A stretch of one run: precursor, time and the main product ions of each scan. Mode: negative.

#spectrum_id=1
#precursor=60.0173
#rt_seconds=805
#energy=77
# m/z	int
60.0173	100
59.0139	1

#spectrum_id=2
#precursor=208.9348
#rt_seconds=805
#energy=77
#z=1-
# m/z	int
178.5602	87
167.3284	100
140.9178	80
134.1671	81
77.5166	82
53.8211	82

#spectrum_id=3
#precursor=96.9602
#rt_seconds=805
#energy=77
# m/z	int
96.9605	89
79.9576	20
78.9592	100

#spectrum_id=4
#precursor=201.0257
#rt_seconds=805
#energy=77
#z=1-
# m/z	int
201.0251	6
110.0822	5
95.1144	5
59.0139	100
45.9875	4

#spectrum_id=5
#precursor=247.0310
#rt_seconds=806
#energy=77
# m/z	int
124.0203	79
77.0112	100
64.9527	54
50.9073	32

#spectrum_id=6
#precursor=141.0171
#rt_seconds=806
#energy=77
# m/z	int
59.0139	100

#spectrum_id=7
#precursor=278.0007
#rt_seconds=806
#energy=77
# m/z	int
107.4841	97
93.3721	98
72.0452	99
65.6489	100
58.0635	92

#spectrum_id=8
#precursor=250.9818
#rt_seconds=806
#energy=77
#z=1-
# m/z	int
202.3537	87
182.5148	81
122.5535	100
84.7989	96
80.0864	83

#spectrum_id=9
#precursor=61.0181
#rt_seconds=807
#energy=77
# m/z	int
61.0181	100

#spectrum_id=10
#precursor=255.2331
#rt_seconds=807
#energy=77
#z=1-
# m/z	int
255.2332	100
104.0064	5

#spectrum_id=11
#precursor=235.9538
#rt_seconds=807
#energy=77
# m/z	int
150.0464	76
111.1179	77
88.1058	67
64.0944	65
59.0140	100

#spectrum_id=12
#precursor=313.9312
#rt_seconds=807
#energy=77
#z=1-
# m/z	int
162.3605	19
159.7444	21
140.4266	19
116.3322	20
90.4930	17
86.9558	18
72.5225	18
63.3073	18
62.6715	19
61.9885	100

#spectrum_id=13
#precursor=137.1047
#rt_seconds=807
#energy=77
# m/z	int
137.1048	100
99.9261	43
83.1199	11
63.0845	11
60.9752	10

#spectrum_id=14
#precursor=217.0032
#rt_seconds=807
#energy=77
# m/z	int
217.0036	11
174.9927	38
96.9602	22
79.9576	4
59.0139	100

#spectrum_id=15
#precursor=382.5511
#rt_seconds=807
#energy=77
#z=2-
# m/z	int
559.1392	79
344.3020	72
265.0057	69
240.6676	73
180.6434	69
134.0478	100

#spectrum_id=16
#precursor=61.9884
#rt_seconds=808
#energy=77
# m/z	int
61.9885	100
45.9935	7

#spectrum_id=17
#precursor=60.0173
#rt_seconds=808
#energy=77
# m/z	int
60.0173	100

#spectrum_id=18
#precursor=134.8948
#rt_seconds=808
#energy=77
# m/z	int
134.8949	100
99.9260	15

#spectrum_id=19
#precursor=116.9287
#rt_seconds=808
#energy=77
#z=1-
# m/z	int
116.9287	100
99.9259	34
97.9343	2
73.0295	15
56.9568	3

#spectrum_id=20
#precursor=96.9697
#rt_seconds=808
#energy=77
# m/z	int
79.9575	100
78.9592	91

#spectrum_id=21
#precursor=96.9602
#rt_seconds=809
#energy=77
# m/z	int
96.9603	100
79.9575	20
78.9592	17
76.9705	1

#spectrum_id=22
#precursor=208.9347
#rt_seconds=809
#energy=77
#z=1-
# m/z	int
153.7147	98
93.3456	93
79.8637	100
62.5714	95
58.9976	81
47.2445	85

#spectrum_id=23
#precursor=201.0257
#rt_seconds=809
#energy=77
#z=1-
# m/z	int
108.0159	4
100.4818	4
59.0139	100

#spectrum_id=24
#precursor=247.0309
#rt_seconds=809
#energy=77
# m/z	int
223.6960	27
215.6676	34
124.0198	100
77.0108	79
64.9528	35
53.4387	30

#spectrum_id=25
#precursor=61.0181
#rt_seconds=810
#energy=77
# m/z	int
61.0181	100
47.8978	1

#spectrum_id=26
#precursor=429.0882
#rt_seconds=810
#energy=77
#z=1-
# m/z	int
304.0603	51
136.2392	44
128.0359	100
120.5889	41
108.3115	41

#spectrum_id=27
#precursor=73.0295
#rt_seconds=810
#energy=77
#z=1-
# m/z	int
73.0296	100
55.4901	6

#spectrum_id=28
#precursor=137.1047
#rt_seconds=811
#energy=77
# m/z	int
137.1048	100
99.9258	52
94.9800	14
76.9706	14
61.0609	12
49.9555	12

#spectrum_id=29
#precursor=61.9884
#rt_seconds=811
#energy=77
# m/z	int
61.9885	100
45.9935	6

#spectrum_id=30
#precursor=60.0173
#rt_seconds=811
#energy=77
# m/z	int
60.0173	100

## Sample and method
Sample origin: Escherichia coli
Instrument: Thermo Orbitrap Exploris 240
Material: bacterial cell pellet
Strain: clinical isolate
Time: 2 h
Dose: 4x MIC
Study: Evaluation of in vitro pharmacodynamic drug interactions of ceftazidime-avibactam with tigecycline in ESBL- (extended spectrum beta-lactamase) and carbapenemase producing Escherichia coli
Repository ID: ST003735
